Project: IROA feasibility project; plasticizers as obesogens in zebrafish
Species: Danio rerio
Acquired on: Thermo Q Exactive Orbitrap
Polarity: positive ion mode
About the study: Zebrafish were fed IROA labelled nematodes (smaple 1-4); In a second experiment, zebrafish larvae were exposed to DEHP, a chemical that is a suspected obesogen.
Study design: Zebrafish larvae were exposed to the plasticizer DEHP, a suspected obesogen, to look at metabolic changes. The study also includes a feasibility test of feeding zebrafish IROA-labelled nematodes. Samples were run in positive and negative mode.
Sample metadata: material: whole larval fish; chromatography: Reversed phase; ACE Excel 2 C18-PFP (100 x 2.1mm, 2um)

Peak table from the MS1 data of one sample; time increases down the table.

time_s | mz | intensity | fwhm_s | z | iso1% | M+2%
927 | 88.076 | 1.1e5 | 7 | - | - | -
927 | 221.153 | 2.2e5 | 3 | 1 | 14 | -
927 | 350.326 | 6.7e4 | 4 | 1 | 28 | 54
928 | 228.232 | 5.2e4 | 4 | 1 | 14 | -
930 | 279.158 | 1.2e5 | 4 | 1 | 16 | -
930 | 251.047 | 8.6e4 | 3 | 1 | 16 | -
930 | 80.948 | 7.0e4 | 3 | - | - | -
930 | 407.278 | 6.8e4 | 3 | 1 | 30 | -
930 | 429.261 | 6.6e4 | 3 | 1 | 24 | -
933 | 80.948 | 6.8e4 | 5 | - | - | -
934 | 85.076 | 1.2e5 | 3 | - | - | -
935 | 135.080 | 8.2e4 | 3 | - | - | -
936 | 286.309 | 5.0e4 | 6 | 1 | 17 | -
936 | 371.314 | 6.3e4 | 7 | 1 | 23 | -
937 | 311.294 | 1.2e5 | 3 | 1 | 23 | -
938 | 84.058 | 4.7e4 | 1 | - | - | -
938 | 85.076 | 1.0e5 | 1 | - | - | -
940 | 84.058 | 4.7e4 | 2 | - | - | -
940 | 519.140 | 1.4e5 | 3 | 1 | 50 | 38
941 | 559.132 | 2.6e5 | 3 | 1 | 49 | 33
941 | 223.063 | 1.6e5 | 3 | - | - | -
941 | 537.148 | 7.9e4 | 3 | 1 | 45 | 36
941 | 190.071 | 6.8e4 | 3 | - | - | -
941 | 331.190 | 1.2e5 | 3 | 1 | 22 | -
942 | 924.270 | 4.7e4 | 18 | - | - | -
943 | 84.058 | 4.8e4 | 3 | - | - | -
944 | 90.977 | 1.2e5 | 145 | - | - | -
944 | 84.057 | 6.0e4 | 1 | - | - | -
944 | 85.076 | 1.5e5 | 1 | - | - | -
944 | 71.085 | 1.0e5 | 1 | - | - | -
945 | 329.248 | 9.4e4 | 3 | 1 | 27 | -
945 | 393.199 | 6.8e4 | 83 | - | - | -
945 | 235.205 | 6.6e4 | 3 | - | - | -
945 | 83.080 | 4.7e4 | 4 | - | - | -
945 | 83.041 | 4.7e4 | 4 | - | - | -
946 | 85.101 | 5.9e4 | 2 | - | - | -
946 | 256.300 | 1.7e5 | 8 | 1 | 18 | -
946 | 90.526 | 1.2e5 | 38 | - | - | -
946 | 788.609 | 5.4e4 | 158 | - | - | -
946 | 219.175 | 9.1e4 | 3 | - | - | -
946 | 80.948 | 8.6e4 | 26 | - | - | -
947 | 304.298 | 1.3e5 | 4 | 1 | 25 | -
947 | 245.295 | 8.3e4 | 7 | - | - | -
947 | 71.085 | 1.6e5 | 7 | - | - | -
947 | 88.076 | 1.3e5 | 26 | - | - | -
947 | 356.351 | 5.6e4 | 7 | - | - | -
947 | 786.597 | 3.1e5 | 167 | 1 | 52 | -
947 | 94.065 | 6.0e4 | 6 | - | - | -
947 | 83.080 | 4.9e4 | 8 | - | - | -
948 | 85.101 | 5.8e4 | 3 | - | - | -
948 | 85.076 | 3.0e5 | 1 | - | - | -
948 | 241.891 | 5.0e4 | 1 | - | - | -
949 | 84.058 | 6.6e4 | 5 | - | - | -
949 | 646.537 | 6.5e4 | 2 | 1 | 44 | -
949 | 405.262 | 1.3e5 | 3 | 1 | 29 | -
949 | 83.040 | 4.8e4 | 1 | - | - | -
950 | 427.243 | 1.2e5 | 2 | 1 | 32 | -
950 | 313.272 | 5.0e4 | 4 | - | - | -
950 | 127.112 | 2.4e5 | 3 | 1 | 9 | -
950 | 422.290 | 1.5e5 | 3 | 1 | 26 | -
950 | 331.285 | 1.1e5 | 3 | - | - | -
950 | 109.101 | 5.1e4 | 3 | - | - | -
950 | 808.579 | 4.8e4 | 131 | - | - | -
950 | 84.057 | 6.5e4 | 2 | - | - | -
950 | 123.079 | 5.8e4 | 2 | - | - | -
950 | 243.387 | 4.7e4 | 3 | - | - | -
951 | 85.076 | 2.1e5 | 1 | - | - | -
951 | 99.055 | 1.6e5 | 21 | - | - | -
951 | 113.071 | 5.3e4 | 2 | - | - | -
952 | 84.057 | 6.1e4 | 2 | - | - | -
952 | 74.096 | 5.2e4 | 267 | - | - | -
953 | 123.079 | 7.4e4 | 1 | - | - | -
954 | 85.076 | 1.5e5 | 2 | - | - | -
955 | 701.554 | 7.9e4 | 21 | - | - | -
955 | 437.231 | 1.5e5 | 115 | - | - | -
955 | 299.256 | 4.7e4 | 10 | - | - | -
956 | 99.512 | 4.8e4 | 24 | - | - | -
956 | 84.058 | 5.0e4 | 1 | - | - | -
959 | 88.076 | 1.1e5 | 6 | - | - | -
959 | 84.058 | 5.1e4 | 3 | - | - | -
960 | 85.076 | 1.2e5 | 1 | - | - | -
960 | 242.263 | 7.0e4 | 6 | - | - | -
961 | 453.242 | 7.2e4 | 102 | 1 | 26 | -
962 | 84.058 | 5.0e4 | 3 | - | - | -
962 | 337.235 | 3.1e5 | 4 | 1 | 18 | 3
963 | 332.278 | 2.5e5 | 3 | 1 | 20 | 3
963 | 259.189 | 5.3e4 | 4 | - | - | -
963 | 88.076 | 1.1e5 | 2 | - | - | -
964 | 85.076 | 1.5e5 | 1 | - | - | -
965 | 85.076 | 1.1e5 | 1 | - | - | -
965 | 313.272 | 1.7e5 | 4 | 1 | 20 | -
965 | 80.948 | 8.3e4 | 10 | - | - | -
965 | 255.231 | 1.1e5 | 4 | 1 | 17 | -
966 | 256.263 | 2.1e5 | 3 | 1 | 16 | -
966 | 99.055 | 1.3e5 | 6 | 1 | 6 | -
967 | 85.076 | 1.3e5 | 2 | - | - | -
967 | 389.268 | 8.4e4 | 3 | 1 | 28 | -
968 | 85.076 | 1.1e5 | 1 | - | - | -
968 | 332.277 | 8.1e4 | 6 | - | - | -
969 | 422.291 | 6.7e4 | 3 | 1 | 27 | -
969 | 127.112 | 2.6e5 | 3 | 1 | 10 | -
969 | 427.243 | 5.7e4 | 3 | 1 | 28 | -
970 | 85.076 | 2.3e5 | 1 | - | - | -
970 | 81.045 | 1.3e5 | 2 | - | - | -
971 | 282.279 | 2.1e5 | 3 | 1 | 21 | -
972 | 85.076 | 1.6e5 | 1 | - | - | -
972 | 88.076 | 1.1e5 | 8 | - | - | -
973 | 85.076 | 8.9e4 | 2 | - | - | -
973 | 452.241 | 2.2e5 | 113 | - | - | -
974 | 80.948 | 7.6e4 | 7 | - | - | -
976 | 85.076 | 9.9e4 | 1 | - | - | -
979 | 90.526 | 8.0e4 | 4 | - | - | -
979 | 84.058 | 4.7e4 | 10 | - | - | -
981 | 904.587 | 4.9e4 | 14 | 1 | 53 | -
981 | 88.076 | 1.1e5 | 9 | - | - | -
982 | 627.531 | 1.6e5 | 16 | - | - | -
982 | 628.539 | 7.3e4 | 16 | - | - | -
982 | 887.568 | 6.0e4 | 17 | 1 | 58 | -
982 | 909.549 | 5.5e4 | 16 | - | - | -
984 | 468.320 | 9.8e4 | 21 | - | - | -
984 | 80.948 | 7.5e4 | 4 | - | - | -
985 | 467.317 | 3.4e5 | 21 | - | - | -
985 | 462.360 | 2.4e5 | 22 | 1 | 30 | -
985 | 85.076 | 1.6e5 | 1 | - | - | -
985 | 90.526 | 7.7e4 | 8 | - | - | -
985 | 445.334 | 1.8e5 | 23 | 1 | 31 | -
988 | 88.076 | 1.1e5 | 7 | - | - | -
989 | 179.070 | 6.0e4 | 3 | 1 | 6 | -
991 | 85.076 | 9.8e4 | 1 | - | - | -
992 | 85.076 | 1.2e5 | 1 | - | - | -
993 | 88.076 | 1.1e5 | 3 | - | - | -
998 | 436.340 | 6.0e4 | 6 | 1 | 36 | -
998 | 167.033 | 8.7e4 | 6 | 1 | 10 | -
998 | 71.085 | 6.7e4 | 7 | - | - | -
998 | 422.327 | 5.9e4 | 6 | - | - | -
998 | 429.240 | 5.4e4 | 7 | - | - | -
999 | 279.158 | 1.9e5 | 6 | - | - | -
999 | 393.288 | 1.7e5 | 6 | 1 | 14 | -
999 | 369.350 | 1.5e5 | 121 | - | - | -
1002 | 633.151 | 2.4e5 | 3 | 1 | 64 | 44
1002 | 371.100 | 2.0e5 | 3 | 1 | 29 | 21
1002 | 445.120 | 1.0e5 | 4 | - | - | -
1002 | 446.120 | 5.2e4 | 4 | - | - | -
1002 | 223.063 | 1.6e5 | 3 | - | - | -
1003 | 402.357 | 2.1e5 | 5 | 1 | 28 | 4
1003 | 370.356 | 5.1e4 | 115 | - | - | -
1005 | 90.526 | 7.8e4 | 14 | - | - | -
1007 | 177.113 | 6.7e4 | 47 | - | - | -
1007 | 167.100 | 8.1e4 | 74 | - | - | -
1008 | 603.535 | 5.0e4 | 10 | 1 | 40 | -
1009 | 336.276 | 8.9e4 | 19 | - | - | -
1010 | 226.179 | 1.0e5 | 3 | 1 | 16 | -
1010 | 228.195 | 8.8e4 | 3 | 1 | 14 | -
1010 | 90.526 | 7.9e4 | 4 | - | - | -
1011 | 81.520 | 4.8e4 | 5 | - | - | -
1012 | 94.065 | 9.1e4 | 22 | - | - | -
1012 | 699.593 | 5.5e4 | 24 | - | - | -
1012 | 689.559 | 6.5e4 | 17 | 1 | 41 | -
1012 | 428.372 | 6.3e4 | 5 | 1 | 36 | -
1012 | 225.135 | 4.9e4 | 68 | - | - | -
1012 | 143.081 | 3.7e5 | 142 | - | - | -
1012 | 81.045 | 8.5e4 | 9 | - | - | -
1014 | 156.042 | 1.9e5 | 30 | - | - | -
1014 | 141.102 | 5.4e4 | 26 | - | - | -
1014 | 111.066 | 1.4e5 | 19 | - | - | -
1014 | 194.118 | 6.5e4 | 53 | - | - | -
1014 | 133.076 | 6.1e4 | 15 | - | - | -
1015 | 130.061 | 4.8e4 | 67 | - | - | -
1017 | 80.948 | 1.4e5 | 29 | - | - | -
1017 | 230.140 | 8.2e4 | 29 | - | - | -
1017 | 71.060 | 7.4e4 | 62 | - | - | -
1018 | 90.526 | 8.4e4 | 8 | - | - | -
1018 | 158.964 | 5.0e4 | 28 | - | - | -
1018 | 107.967 | 9.8e4 | 37 | - | - | -
1018 | 71.060 | 7.2e4 | 6 | - | - | -
1018 | 104.107 | 2.0e5 | 27 | - | - | -
1018 | 341.350 | 5.3e4 | 4 | - | - | -
1018 | 330.204 | 9.6e4 | 36 | - | - | -
1019 | 146.980 | 2.2e5 | 29 | 1 | 6 | -
1019 | 84.058 | 5.7e4 | 41 | - | - | -
1019 | 675.675 | 1.1e5 | 4 | 1 | 46 | 14
1019 | 72.081 | 6.4e4 | 19 | - | - | -
1019 | 82.945 | 5.3e4 | 23 | - | - | -
1019 | 165.113 | 2.6e5 | 67 | - | - | -
1019 | 94.065 | 1.0e5 | 3 | - | - | -
1019 | 206.140 | 6.0e4 | 19 | - | - | -
1019 | 74.096 | 6.0e4 | 67 | - | - | -
1019 | 321.315 | 5.4e4 | 4 | 1 | 24 | -
1019 | 123.092 | 1.3e5 | 23 | - | - | -
1019 | 108.081 | 9.1e4 | 18 | - | - | -
1019 | 90.526 | 8.5e4 | 1 | - | - | -
1020 | 90.977 | 2.1e5 | 71 | - | - | -
1020 | 226.951 | 1.3e5 | 26 | - | - | -
1020 | 216.922 | 1.2e5 | 25 | - | - | -
1020 | 353.218 | 6.1e4 | 24 | - | - | -
1020 | 122.547 | 1.0e5 | 16 | - | - | -
1020 | 88.076 | 2.2e5 | 25 | - | - | -
1021 | 151.097 | 2.1e5 | 1 | - | - | -
1021 | 115.086 | 1.6e5 | 1 | - | - | -
1021 | 86.060 | 1.3e5 | 1 | - | - | -
1021 | 129.066 | 8.7e4 | 1 | - | - | -
1021 | 152.082 | 3.1e5 | 5 | - | - | -
1021 | 165.078 | 1.4e5 | 3 | - | - | -
1021 | 175.098 | 1.1e5 | 1 | - | - | -
1021 | 127.086 | 9.7e4 | 3 | - | - | -
1021 | 150.102 | 8.5e4 | 3 | - | - | -
1021 | 76.039 | 6.8e4 | 1 | - | - | -
1021 | 72.044 | 4.1e5 | 4 | 1 | 5 | -
1021 | 117.066 | 2.7e5 | 2 | - | - | -
1021 | 177.077 | 1.6e5 | 3 | - | - | -
1021 | 162.090 | 1.6e5 | 2 | - | - | -
1021 | 114.068 | 1.2e5 | 3 | - | - | -
1021 | 188.093 | 8.2e4 | 2 | - | - | -
1021 | 169.085 | 6.6e4 | 2 | - | - | -
1021 | 141.079 | 6.2e4 | 3 | - | - | -
1021 | 181.108 | 6.1e4 | 2 | - | - | -
1021 | 164.082 | 5.5e4 | 1 | - | - | -
1021 | 100.063 | 2.6e5 | 4 | - | - | -
1021 | 154.098 | 1.6e5 | 4 | - | - | -
1022 | 74.060 | 3.6e5 | 30 | - | - | -
1022 | 138.102 | 2.5e5 | 3 | 1 | 10 | -
1022 | 97.052 | 1.4e5 | 2 | - | - | -
1022 | 106.040 | 1.2e5 | 5 | - | - | -
1022 | 139.074 | 9.8e4 | 3 | - | - | -
1022 | 136.050 | 3.0e5 | 4 | - | - | -
1022 | 159.066 | 2.8e5 | 5 | - | - | -
1022 | 73.052 | 2.5e5 | 3 | - | - | -
1022 | 80.050 | 2.3e5 | 5 | - | - | -
1022 | 100.052 | 1.3e5 | 3 | - | - | -
1022 | 146.071 | 9.5e4 | 4 | - | - | -
1022 | 187.098 | 6.1e4 | 4 | - | - | -
1022 | 199.085 | 1.9e5 | 5 | - | - | -
1022 | 150.090 | 7.9e4 | 2 | - | - | -
1022 | 233.127 | 5.2e4 | 1 | - | - | -
1022 | 84.044 | 3.3e5 | 5 | - | - | -
1022 | 200.093 | 2.4e5 | 5 | - | - | -
1022 | 178.084 | 1.6e5 | 5 | - | - | -
1022 | 72.068 | 5.6e4 | 3 | - | - | -
1022 | 147.067 | 1.6e5 | 5 | - | - | -
1022 | 183.064 | 6.8e4 | 4 | - | - | -
1022 | 94.040 | 6.3e4 | 4 | - | - | -
1022 | 214.109 | 5.7e4 | 3 | - | - | -
1022 | 101.060 | 5.3e4 | 3 | - | - | -
1023 | 82.042 | 2.1e5 | 10 | - | - | -
1023 | 109.063 | 3.8e5 | 4 | - | - | -
1023 | 191.092 | 2.6e5 | 5 | - | - | -
1023 | 135.067 | 1.4e5 | 5 | - | - | -
1023 | 107.030 | 1.1e5 | 1 | - | - | -
1023 | 111.051 | 5.3e4 | 5 | - | - | -
1023 | 149.033 | 4.7e4 | 1 | - | - | -
1023 | 215.116 | 2.6e5 | 5 | - | - | -
1023 | 112.050 | 1.3e5 | 4 | - | - | -
1023 | 194.116 | 1.1e5 | 5 | - | - | -
1023 | 166.085 | 1.9e5 | 5 | - | - | -
1023 | 109.040 | 1.8e5 | 5 | - | - | -
1023 | 115.050 | 1.6e5 | 6 | - | - | -
1023 | 137.094 | 9.7e4 | 6 | - | - | -
1023 | 139.069 | 7.8e4 | 6 | - | - | -
1023 | 154.061 | 4.9e4 | 2 | - | - | -
1024 | 122.047 | 2.6e5 | 4 | - | - | -
1024 | 173.082 | 1.9e5 | 6 | - | - | -
1024 | 81.064 | 1.5e5 | 3 | - | - | -
1024 | 137.058 | 7.1e4 | 3 | - | - | -
1024 | 100.039 | 4.1e5 | 8 | - | - | -
1024 | 175.086 | 2.1e5 | 4 | - | - | -
1024 | 104.037 | 2.0e5 | 4 | - | - | -
1024 | 161.094 | 1.9e5 | 3 | - | - | -
1024 | 230.135 | 8.8e4 | 3 | - | - | -
1024 | 122.084 | 7.2e4 | 5 | - | - | -
1024 | 181.098 | 5.5e4 | 4 | - | - | -
1024 | 120.068 | 1.2e5 | 4 | - | - | -
1024 | 85.059 | 1.7e5 | 6 | - | - | -
1024 | 119.060 | 9.7e4 | 26 | - | - | -
1024 | 248.113 | 9.2e4 | 5 | - | - | -
1024 | 176.166 | 5.4e4 | 2 | - | - | -
1024 | 117.032 | 5.1e4 | 3 | - | - | -
1025 | 164.101 | 1.2e5 | 8 | - | - | -
1025 | 148.074 | 2.4e5 | 7 | - | - | -
1025 | 85.053 | 7.6e4 | 5 | - | - | -
1025 | 207.119 | 6.1e4 | 5 | - | - | -
1025 | 150.066 | 2.1e5 | 9 | - | - | -
1025 | 154.092 | 1.5e5 | 9 | - | - | -
1025 | 91.029 | 1.5e5 | 2 | - | - | -
1025 | 134.060 | 1.4e5 | 7 | - | - | -
1025 | 180.089 | 1.4e5 | 7 | - | - | -
1025 | 166.108 | 9.9e4 | 8 | - | - | -
1025 | 141.066 | 7.4e4 | 2 | - | - | -
1025 | 74.060 | 1.5e5 | 1 | - | - | -
1025 | 168.089 | 1.4e5 | 5 | - | - | -
1025 | 109.065 | 2.5e5 | 2 | - | - | -
1026 | 166.061 | 1.8e5 | 5 | - | - | -
1026 | 225.098 | 9.8e4 | 6 | - | - | -
1026 | 109.065 | 2.5e5 | 3 | - | - | -
1026 | 123.043 | 1.7e5 | 2 | - | - | -
1026 | 125.090 | 7.2e4 | 2 | - | - | -
1027 | 93.040 | 1.6e5 | 8 | - | - | -
1027 | 149.034 | 1.2e5 | 3 | - | - | -
1027 | 161.028 | 8.7e4 | 2 | - | - | -
1027 | 94.028 | 4.7e4 | 1 | - | - | -
1027 | 108.097 | 1.9e5 | 3 | - | - | -
1028 | 244.138 | 7.5e4 | 5 | - | - | -
1028 | 108.039 | 1.6e5 | 3 | - | - | -
1028 | 81.026 | 1.4e5 | 3 | - | - | -
1028 | 113.066 | 2.3e5 | 7 | - | - | -
1028 | 123.043 | 1.8e5 | 6 | - | - | -
1028 | 135.036 | 1.4e5 | 2 | - | - | -
1028 | 177.102 | 1.6e5 | 9 | - | - | -
1028 | 207.087 | 1.2e5 | 8 | - | - | -
1029 | 108.056 | 4.1e5 | 6 | - | - | -
1029 | 125.034 | 8.2e4 | 6 | - | - | -
1029 | 189.109 | 5.1e4 | 2 | - | - | -
1029 | 161.138 | 1.5e5 | 3 | - | - | -
1029 | 81.065 | 1.1e5 | 3 | - | - | -
1029 | 123.117 | 9.6e4 | 3 | - | - | -
1029 | 135.121 | 2.1e5 | 5 | - | - | -
1029 | 178.108 | 5.1e4 | 4 | - | - | -
1030 | 126.043 | 4.7e4 | 1 | - | - | -
1030 | 80.033 | 9.4e4 | 13 | - | - | -
1030 | 91.029 | 3.6e5 | 4 | - | - | -
1030 | 244.138 | 5.4e4 | 1 | - | - | -
1031 | 151.088 | 9.1e4 | 9 | - | - | -
1031 | 120.090 | 4.8e4 | 7 | - | - | -
1031 | 95.050 | 1.4e5 | 5 | - | - | -
1031 | 109.065 | 6.8e4 | 1 | - | - | -
1031 | 175.098 | 1.4e5 | 7 | - | - | -
1032 | 124.076 | 1.9e5 | 15 | - | - | -
1032 | 118.052 | 5.4e4 | 15 | - | - | -
1032 | 83.056 | 1.2e5 | 8 | - | - | -
1032 | 163.089 | 1.1e5 | 8 | - | - | -
1032 | 149.129 | 1.3e5 | 6 | - | - | -
1032 | 94.078 | 8.3e4 | 1 | - | - | -
1032 | 163.082 | 5.5e4 | 5 | - | - | -
1033 | 149.032 | 1.2e5 | 4 | - | - | -
1033 | 120.021 | 5.1e4 | 4 | - | - | -
1033 | 124.064 | 5.5e4 | 10 | - | - | -
1033 | 123.114 | 1.1e5 | 10 | - | - | -
1034 | 135.123 | 1.6e5 | 2 | - | - | -
1034 | 161.139 | 1.0e5 | 2 | - | - | -
1034 | 161.031 | 9.9e4 | 2 | - | - | -
1034 | 149.133 | 7.2e4 | 2 | - | - | -
1034 | 123.117 | 7.0e4 | 2 | - | - | -
1034 | 94.078 | 5.2e4 | 2 | - | - | -
1036 | 135.037 | 1.8e5 | 4 | - | - | -
1036 | 161.028 | 1.1e5 | 3 | - | - | -
1036 | 123.043 | 9.5e4 | 2 | - | - | -
1036 | 149.035 | 8.3e4 | 6 | - | - | -
1036 | 94.029 | 6.9e4 | 3 | - | - | -
1037 | 84.068 | 3.2e5 | 9 | 1 | 6 | -
1037 | 94.078 | 4.9e4 | 4 | - | - | -
1038 | 94.029 | 5.5e4 | 1 | - | - | -
1040 | 135.039 | 9.9e4 | 8 | - | - | -
1040 | 70.029 | 8.6e4 | 9 | - | - | -
1040 | 85.020 | 5.1e4 | 3 | - | - | -
1041 | 86.024 | 2.3e5 | 5 | - | - | -
1043 | 86.024 | 2.8e5 | 2 | - | - | -
1044 | 85.035 | 6.8e4 | 6 | - | - | -
1046 | 85.019 | 5.7e4 | 4 | - | - | -
1050 | 86.037 | 7.6e4 | 15 | - | - | -
